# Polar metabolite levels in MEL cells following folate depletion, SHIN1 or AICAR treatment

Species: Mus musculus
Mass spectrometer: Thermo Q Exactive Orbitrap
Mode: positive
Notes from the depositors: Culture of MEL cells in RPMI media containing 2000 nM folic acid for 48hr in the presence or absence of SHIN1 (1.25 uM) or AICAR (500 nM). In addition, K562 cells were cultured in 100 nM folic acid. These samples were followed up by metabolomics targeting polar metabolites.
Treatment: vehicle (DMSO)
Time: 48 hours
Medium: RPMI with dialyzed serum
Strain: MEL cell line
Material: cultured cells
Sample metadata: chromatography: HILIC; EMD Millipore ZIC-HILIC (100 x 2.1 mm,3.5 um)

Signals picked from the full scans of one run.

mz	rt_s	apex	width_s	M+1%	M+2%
165.055	458	7.1e6	11	9	-
136.076	458	6.9e6	9	8	-
263.076	458	5.5e6	16	10	3
191.105	458	3.1e6	9	-	-
123.044	458	2.3e6	11	-	-
354.103	463	2.0e7	21	12	3
185.092	463	3.9e6	18	11	-
189.087	465	2.7e7	16	8	1
206.103	465	2.0e7	14	8	-
217.082	465	8.6e6	14	9	-
225.072	465	7.9e6	18	6	2
230.027	465	7.2e6	18	6	-
190.035	465	6.4e6	18	7	-
208.045	465	4.3e6	18	7	-
171.077	465	3.6e6	16	10	-
89.035	468	2.4e7	7	-	-
376.085	468	4.0e6	35	13	3
257.077	472	8.1e6	13	11	1
257.027	472	2.3e6	14	9	-
154.057	472	2.3e6	14	-	-
89.035	474	8.6e7	11	2	-
177.062	474	1.5e7	11	5	-
162.113	474	1.3e7	14	8	-
118.086	474	4.6e6	86	-	-
274.104	481	8.2e6	16	10	2
207.061	481	2.4e6	21	7	-
264.108	482	3.7e6	11	13	2
195.038	484	2.3e6	14	-	-
155.045	486	4.6e6	11	8	-
185.092	486	3.2e6	11	9	-
810.134	488	3.5e6	14	25	8
261.108	489	5.3e7	11	11	1
173.092	490	6.1e6	16	7	-
249.108	490	5.9e6	18	11	-
172.067	493	1.7e8	16	-	-
166.054	493	6.3e7	14	5	5
198.089	493	1.5e7	14	6	-
154.044	493	1.2e7	16	-	-
171.064	493	8.0e6	16	-	-
174.063	493	7.4e6	16	-	-
149.027	493	5.0e6	14	-	-
173.056	497	7.5e6	25	8	-
306.130	497	3.8e6	12	10	3
155.045	497	2.5e6	14	-	-
203.067	499	6.8e7	14	8	1
185.056	499	1.6e7	11	7	-
279.119	499	5.0e6	10	12	2
167.045	499	4.8e6	11	-	-
137.035	499	3.4e6	11	-	-
247.058	504	3.6e7	11	6	2
178.071	504	3.0e7	11	6	-
344.091	504	5.8e6	11	15	4
204.087	504	3.4e6	14	-	-
295.051	505	2.6e6	14	18	18
159.027	506	1.8e7	14	4	-
298.094	506	1.7e7	16	9	2
314.054	506	7.6e6	10	7	3
269.040	506	4.2e6	10	6	1
171.113	506	3.5e6	201	10	-
154.071	506	2.8e6	9	-	-
254.070	507	2.1e7	11	8	4
297.098	507	3.8e6	17	-	-
254.051	507	2.9e6	8	-	-
305.098	507	2.6e6	14	15	-
185.092	509	2.6e6	25	8	-
333.093	511	4.4e6	11	13	-
235.093	511	4.3e6	16	7	-
303.050	512	4.8e6	17	10	-
247.140	513	6.6e6	14	10	-
331.078	513	5.2e6	10	11	3
212.095	515	7.4e7	14	7	4
147.040	515	5.6e6	9	-	-
320.098	515	5.0e6	20	10	12
166.071	515	4.7e6	30	6	-
192.051	515	4.1e6	14	-	-
233.077	515	4.1e6	11	-	-
713.068	515	3.5e6	9	-	-
148.061	515	3.5e6	25	-	-
136.062	515	3.2e6	9	-	-
202.035	515	3.1e6	9	-	-
715.065	515	2.9e6	9	-	-
711.071	515	2.8e6	9	-	-
277.103	515	2.7e6	10	9	-
265.103	515	2.6e6	10	8	-
195.062	515	2.6e6	11	-	-
204.051	515	2.3e6	9	-	-
308.079	517	3.0e6	7	11	6
291.052	517	2.9e6	7	12	-
219.098	518	7.1e7	14	9	1
165.088	518	1.1e7	23	5	3
147.029	518	9.4e6	9	-	-
174.040	518	5.0e6	11	-	-
234.061	518	4.6e6	9	9	-
221.113	518	4.6e6	11	8	-
104.071	518	3.7e6	62	-	-
201.087	518	3.3e6	11	9	-
239.139	518	3.0e6	20	14	-
113.071	518	2.8e6	23	-	-
190.035	518	2.6e6	9	-	-
276.192	520	4.8e6	11	12	-
102.055	520	4.7e6	18	-	-
159.040	520	2.7e6	11	-	-
120.066	522	2.4e7	14	5	-
125.076	522	1.1e7	14	-	-
146.165	524	2.5e6	16	6	-
156.077	527	2.5e7	14	6	-
132.077	527	2.6e6	9	-	-
203.067	529	3.0e7	16	8	1
185.056	529	3.9e6	16	-	-
225.048	529	3.6e6	11	-	-
125.000	529	2.6e6	9	-	-
336.088	531	3.6e6	24	8	-
280.092	534	1.4e7	19	-	-
104.107	534	9.2e6	11	-	-
258.000	534	2.4e6	17	-	-
441.163	535	3.6e7	15	21	3
258.110	536	1.5e9	16	9	1
132.066	536	2.0e8	18	5	1
90.055	536	4.2e7	9	-	-
515.214	536	3.2e7	9	18	3
129.066	536	1.2e7	9	-	-
362.084	536	1.2e7	16	-	-
284.106	536	8.8e6	14	10	-
86.060	536	7.8e6	16	-	-
259.108	536	4.4e6	18	-	-
114.055	536	3.8e6	20	-	-
184.074	536	3.3e6	18	-	-
262.103	537	7.1e6	10	20	-
258.096	538	1.1e7	16	-	-
258.099	538	8.2e6	16	-	-
258.129	539	2.8e6	17	-	-
90.055	540	6.1e7	11	3	-
361.087	540	3.1e6	16	-	-
94.062	540	2.7e6	14	-	-
129.066	543	2.4e7	9	4	-
217.130	545	6.2e6	14	8	-
154.057	545	6.1e6	11	-	-
177.051	545	4.0e6	11	7	-
376.129	547	2.3e6	10	12	-
187.035	549	3.1e6	11	6	-
146.093	552	1.0e7	14	5	-
170.058	552	8.1e6	11	4	-
348.071	553	5.7e6	11	9	3
169.059	554	3.3e6	11	-	-
147.077	556	2.6e8	14	6	1
130.050	556	1.9e8	14	0	1
131.053	556	9.5e6	14	2	-
84.045	556	8.7e6	14	6	-
101.071	556	2.3e6	14	-	-
664.117	559	4.0e7	16	24	6
332.562	559	2.4e7	11	23	-
542.069	559	2.5e6	13	14	6
123.055	561	1.1e7	16	6	-
249.108	561	6.3e6	21	9	-
133.061	563	8.4e7	9	5	1
243.098	563	9.4e6	21	10	-
155.043	563	6.7e6	7	6	-
116.034	565	7.8e6	14	5	-
132.066	565	5.5e6	16	-	-
177.040	565	2.8e6	14	7	-
87.055	568	7.3e6	9	3	-
233.077	568	4.1e6	18	9	-
90.055	570	1.0e7	14	3	-
136.061	570	4.7e6	14	-	-
104.071	572	5.4e6	16	5	-
277.103	572	5.0e6	10	11	2
190.071	572	3.5e6	9	6	-
166.071	572	2.5e6	18	5	-
162.076	572	2.4e6	14	7	-
308.091	579	7.2e7	11	10	4
106.050	579	6.5e6	16	-	-
252.108	579	2.6e6	11	-	-
298.097	580	3.4e6	11	12	5
84.044	581	4.4e6	9	-	-
175.072	581	4.3e6	14	7	-
76.039	581	4.0e6	14	-	-
330.073	582	7.3e6	10	9	3
399.145	584	7.8e7	10	15	4
216.063	584	9.3e6	14	6	-
146.165	584	4.9e6	39	-	-
131.053	584	3.4e6	9	-	-
148.061	588	5.5e8	14	5	1
130.050	588	1.3e8	14	5	1
84.045	588	2.1e7	9	5	-
102.055	588	1.7e7	14	4	-
184.080	588	3.9e6	18	-	-
154.074	590	6.0e6	16	-	-
148.055	590	3.7e6	11	-	-
184.074	593	1.2e9	16	5	1
125.000	593	3.9e6	16	-	-
185.071	593	3.5e6	16	-	-
367.140	594	8.3e7	9	11	2
206.056	595	8.5e6	18	7	-
427.106	595	4.3e6	10	15	3
262.051	600	2.9e7	25	4	3
134.045	600	1.3e7	11	6	-
139.055	600	2.4e6	11	-	-
280.103	601	2.5e6	11	14	3
120.066	604	5.0e6	11	-	-
339.070	611	1.2e7	10	10	2
250.092	611	9.8e6	9	10	2
428.037	611	9.7e6	14	12	3
166.071	613	1.6e8	21	6	1
261.570	613	3.5e6	11	21	-
608.090	616	2.1e7	14	20	5
245.113	616	1.0e7	14	10	-
522.134	616	3.0e6	13	19	8
204.087	618	9.8e6	14	9	-
138.055	618	3.5e6	14	7	-
324.059	618	2.4e6	10	9	1
260.053	620	3.4e6	9	7	-
293.098	624	4.6e6	13	11	2
177.051	625	3.5e6	14	5	-
231.098	627	1.0e7	14	11	-
249.046	629	2.6e6	14	8	10
258.110	632	2.2e7	5	8	1
132.066	632	3.9e6	9	-	-
314.108	641	4.7e6	10	12	3
230.066	641	3.3e6	14	10	-
149.056	643	2.6e6	28	7	-
335.074	646	3.8e6	10	11	2
322.071	651	6.8e6	10	10	4
339.097	651	4.0e6	10	10	5
171.113	652	2.7e6	192	9	-
273.037	655	3.1e6	15	8	2
261.072	657	3.3e6	11	10	2
246.061	659	4.6e6	14	8	-
231.011	662	1.8e7	46	7	-
226.056	664	6.2e7	25	7	2
287.064	664	7.2e6	11	-	-
737.995	666	1.2e7	14	31	19
508.004	668	8.1e7	12	12	3
529.972	668	1.7e7	12	23	15
571.000	668	7.0e6	14	24	17
314.108	668	6.8e6	14	12	3
584.089	668	3.6e6	16	16	5
405.010	669	5.2e6	14	12	3
422.036	669	2.7e6	12	11	3
136.062	671	2.0e7	23	5	-
340.088	673	2.5e6	13	11	4
481.124	673	2.5e6	17	18	-
291.130	674	8.7e6	10	10	2
366.097	674	7.1e6	11	14	4
203.151	675	4.0e6	16	9	-
177.051	675	3.3e6	14	5	-
375.115	684	5.3e7	11	14	2
427.096	684	1.7e7	10	13	7
318.082	684	3.1e6	16	11	-
242.642	691	4.6e6	18	27	-
246.985	691	2.5e6	48	8	-
340.081	704	1.5e7	10	10	4
464.098	713	5.3e6	22	21	3
307.083	716	8.3e7	11	26	-
613.160	716	6.5e7	14	24	9
310.087	716	7.9e6	11	22	-
308.082	716	6.2e6	11	36	-
619.167	716	6.2e6	14	20	8
635.143	716	2.9e6	16	22	9
189.160	726	4.6e6	16	10	-
212.095	728	2.6e7	210	-	-
484.976	730	1.5e7	12	9	3
502.003	730	1.3e7	12	10	3
506.945	730	6.7e6	12	20	15
547.973	730	3.3e6	12	26	14
338.066	730	2.4e6	12	11	-
239.139	730	2.4e6	140	13	-
210.061	732	5.1e6	12	6	2
322.993	735	6.7e6	12	6	2
341.004	735	4.4e6	13	7	3
215.017	737	8.3e6	14	6	1
356.076	747	4.7e6	12	11	4
483.992	749	1.1e7	12	10	3
505.961	749	3.7e6	13	23	15
306.076	772	1.1e7	15	11	4
258.110	774	6.6e6	5	9	-
467.108	786	2.6e6	10	18	3
523.999	790	6.1e6	13	12	3
455.081	796	2.7e6	12	14	4
155.127	807	8.9e6	18	-	-
137.104	807	3.8e6	18	-	-
246.181	808	5.4e6	21	12	1
130.098	832	7.3e6	22	5	-
127.098	832	4.8e6	22	-	-
175.119	833	2.2e8	26	7	-
146.165	833	7.6e6	70	-	-
176.116	833	3.3e6	25	7	-
185.127	835	2.8e7	26	-	-
118.086	845	3.3e6	15	-	-
118.086	854	3.1e6	16	-	-
118.086	878	3.1e6	24	-	-
158.165	888	2.8e6	70	-	-
146.165	897	5.8e6	27	-	-
146.165	918	5.9e6	21	-	-
146.165	954	6.7e6	19	-	-
146.165	958	6.7e6	12	-	-
118.086	985	3.0e6	100	-	-
146.165	997	7.3e6	24	-	-
118.086	997	3.0e6	29	-	-
146.165	1006	7.0e6	6	-	-
146.165	1012	7.6e6	11	-	-
118.086	1038	3.0e6	21	-	-
135.077	1041	2.8e6	12	-	-
128.957	1064	2.4e6	24	-	-
144.928	1066	2.3e6	7	-	-
128.959	1069	2.3e6	27	-	-
234.918	1070	9.7e7	26	-	-
318.900	1070	1.8e7	24	-	-
402.883	1070	1.3e7	23	6	-
570.848	1070	5.8e6	20	7	-
464.883	1070	5.5e6	21	6	-
592.829	1070	4.5e6	20	-	-
526.884	1070	4.3e6	21	-	-
614.811	1070	4.0e6	18	-	-
358.893	1070	3.9e6	21	-	-
738.813	1070	2.4e6	16	-	-
380.875	1070	2.6e7	20	-	-
486.839	1070	9.7e6	20	6	6
128.954	1071	3.1e8	18	1	-
168.946	1071	4.1e7	26	-	-
296.918	1071	8.5e6	24	4	-
208.939	1071	7.3e6	26	-	-
530.830	1071	4.7e6	19	-	-
314.903	1071	4.5e6	20	3	2
380.900	1071	3.9e6	23	-	-
658.775	1071	3.6e6	20	9	-
592.803	1071	3.5e6	18	7	16
548.866	1073	3.6e6	20	9	4
552.812	1074	9.3e6	20	8	3
632.848	1074	3.8e6	20	10	5
716.830	1074	2.5e6	20	-	-
274.910	1075	7.7e7	24	-	-
340.882	1076	4.2e7	23	4	-
446.847	1076	2.0e7	20	-	-
424.865	1076	1.2e7	20	-	-
486.865	1076	6.8e6	20	9	5
252.928	1076	6.2e6	24	-	-
508.847	1076	5.7e6	20	-	-
654.830	1076	4.4e6	20	-	-
676.811	1076	4.0e6	20	10	-
636.793	1076	3.8e6	18	9	-
698.793	1076	3.0e6	20	12	-
78.956	1083	2.3e6	9	-	-
462.821	1086	3.4e6	12	7	8
290.884	1087	1.6e7	13	3	6
356.856	1087	7.9e6	13	4	6
396.849	1087	5.4e6	14	4	-
334.874	1087	4.3e6	13	4	6
418.857	1087	2.5e6	13	-	-
250.892	1087	2.2e7	14	2	8
144.928	1090	7.1e7	17	1	7
184.920	1090	9.9e6	16	1	7
306.858	1091	7.7e6	11	3	12
372.830	1091	4.0e6	10	4	13
412.823	1091	2.6e6	10	4	14
350.848	1091	2.4e6	11	3	12
78.956	1093	5.7e6	19	-	-
266.866	1094	1.2e7	12	2	14
388.804	1094	2.3e6	10	3	23
200.894	1096	6.9e6	14	2	15
322.832	1096	3.8e6	11	3	24
160.902	1099	5.0e7	17	1	14
282.840	1099	8.9e6	13	3	21
338.806	1099	2.3e6	13	3	27
94.930	1100	7.9e6	10	-	-
298.814	1100	5.7e6	13	-	-
216.868	1100	4.8e6	16	2	22
176.876	1104	3.1e7	17	1	21
250.051	1113	4.0e6	31	-	-
188.176	1167	1.6e7	118	9	-
212.095	1167	1.0e7	81	-	-
